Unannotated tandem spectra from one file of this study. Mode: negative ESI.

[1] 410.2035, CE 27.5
130.0874|100
279.1087|3

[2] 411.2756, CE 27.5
59.0138|100
152.9959|3
279.2337|4

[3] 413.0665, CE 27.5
96.9600|100

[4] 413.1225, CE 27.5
52.0070|5
56.9301|5
151.0512|8
413.1230|100

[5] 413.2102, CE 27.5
152.9959|24
277.2175|100
413.2106|38

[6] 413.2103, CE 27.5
78.9591|2
152.9959|26
277.2173|100
413.2102|41

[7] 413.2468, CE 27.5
52.5154|58
53.8082|56
56.4130|68
58.7722|60
59.0138|100
159.1030|85
177.7575|79
272.8606|87

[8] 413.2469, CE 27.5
50.6781|87
50.9521|69
55.1583|72
92.4705|78
92.6663|75
96.6528|83
98.2527|100
286.3142|80
336.7823|79

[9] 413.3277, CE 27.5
255.2332|100
413.3292|4

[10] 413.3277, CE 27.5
255.2331|100
413.3270|3

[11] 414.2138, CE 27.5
59.0137|97
71.0140|100
111.9943|69
173.0465|70
237.7363|61
338.1060|86
339.3649|67

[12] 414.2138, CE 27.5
59.0137|97
71.0140|100
111.9943|69
173.0465|70
237.7363|61
338.1060|86
339.3649|67

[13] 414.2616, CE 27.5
61.9883|100

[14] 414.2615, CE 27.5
61.9883|100

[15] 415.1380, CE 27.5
59.0137|3
71.0137|4
90.9990|2
106.9889|2
182.0963|2
415.1378|100

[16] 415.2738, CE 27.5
58.0278|11
59.0136|20
115.0761|100
122.9407|13
123.0440|15
197.1464|14
267.8148|13
415.2730|26

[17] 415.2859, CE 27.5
279.2332|100
415.2856|8

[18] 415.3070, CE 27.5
59.0138|100

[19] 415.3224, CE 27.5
415.3224|100

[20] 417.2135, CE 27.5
59.0138|100

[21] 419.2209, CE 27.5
61.9886|5
67.9749|4
100.9336|52
115.9207|100
169.8808|4
194.7916|6
258.2035|5

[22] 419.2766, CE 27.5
59.0138|78
61.9883|100

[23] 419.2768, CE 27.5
59.0138|94
61.9883|100

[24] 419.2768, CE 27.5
59.0138|100
61.9883|75
152.9957|3

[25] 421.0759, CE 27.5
85.0295|2
191.0563|100
421.0758|20

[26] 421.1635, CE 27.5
59.0137|11
263.1142|5
285.7254|3
421.1642|100

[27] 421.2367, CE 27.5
61.9884|100
78.9594|9
85.0591|9
88.9172|7
105.0207|7
111.9317|7
244.2659|9

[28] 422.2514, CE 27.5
61.9883|100
78.9589|10
152.9958|20
153.9997|4

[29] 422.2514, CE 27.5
61.9883|100
78.9589|10
152.9958|20
153.9997|4

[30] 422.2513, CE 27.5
61.9883|100

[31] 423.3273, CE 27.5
205.1599|100
423.3272|81

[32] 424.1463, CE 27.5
59.0138|14
60.0172|2
61.0181|3
61.9883|100
71.0137|2
89.0245|2
101.0243|4
264.1172|3
265.1187|5
266.1219|6

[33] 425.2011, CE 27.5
80.9651|100
425.2014|38

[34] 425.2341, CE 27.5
191.0359|5
219.0300|100
425.2327|45

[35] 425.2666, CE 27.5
61.9883|100
96.9599|6

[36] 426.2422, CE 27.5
198.0469|10
211.7581|10
291.1684|12
426.2422|100

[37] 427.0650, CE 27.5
78.9590|35
96.9695|100

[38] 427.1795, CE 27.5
61.9884|2
71.0137|10
84.9390|2
99.9258|27
100.9336|52
115.9207|79
116.9285|100
154.9440|14
172.9548|65
216.9237|2
253.2174|10
427.1794|82

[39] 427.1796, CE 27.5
99.9258|4
100.9336|48
115.9207|100
116.9286|8
172.9547|8
355.3224|11
427.1796|32

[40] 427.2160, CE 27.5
99.9259|9
114.9491|4
115.9206|4
116.9286|100
158.9390|4
427.2160|50

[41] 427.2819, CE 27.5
61.9883|100

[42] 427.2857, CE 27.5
59.0138|49
93.0346|33
99.9319|4
173.0450|6
173.0591|5
201.0925|15
202.0991|5
215.1091|6
228.1161|9
269.2128|7
270.1628|35
324.2095|65
339.2336|100
427.2810|92

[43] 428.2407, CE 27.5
61.9883|100

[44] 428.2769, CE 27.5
61.9883|100

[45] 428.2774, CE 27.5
61.9883|100

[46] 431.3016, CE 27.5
59.0138|100
78.9590|5
152.9961|8
297.2439|6

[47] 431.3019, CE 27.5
59.0139|100
78.9591|7
152.9959|16
297.2430|6

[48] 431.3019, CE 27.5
59.0139|100
78.9591|7
152.9959|16
297.2430|6

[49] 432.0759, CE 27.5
96.9600|100
432.0761|6

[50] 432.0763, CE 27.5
96.9601|100
432.0731|2

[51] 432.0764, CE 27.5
96.9601|100
432.0763|3

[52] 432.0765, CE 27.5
96.9601|100
432.0776|2

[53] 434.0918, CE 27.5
96.9600|100
434.0913|3

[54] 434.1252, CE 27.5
306.0413|100
321.0647|16
336.0883|51
434.1254|15

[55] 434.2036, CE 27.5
59.0137|4
61.9883|100

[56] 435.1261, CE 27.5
85.0294|2
191.0564|100

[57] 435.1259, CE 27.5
165.0559|4
191.0563|100

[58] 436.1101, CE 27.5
61.9883|100
113.0244|5

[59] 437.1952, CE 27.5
59.0139|3
127.0400|2
181.1228|2
228.1371|2
265.1804|9
283.1915|100
357.2282|7
383.2073|9
401.2179|50

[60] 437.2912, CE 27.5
59.0138|100
78.9591|28
96.9695|2
152.9959|65
283.2638|2

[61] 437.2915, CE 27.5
59.0138|62
78.9591|40
96.9695|2
152.9959|100
283.2644|5
335.1978|2
393.2439|12

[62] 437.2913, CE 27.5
59.0138|91
78.9590|47
96.9699|2
152.9958|100
171.0064|2
283.2648|3

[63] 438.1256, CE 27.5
59.0138|3
61.9883|100
101.0244|4
178.0510|3

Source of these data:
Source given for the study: Coptis chinensis
Mass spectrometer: Q Exactive
Data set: Reference metabolome of Coptis chinensis, several tissues, redundant spectra removed
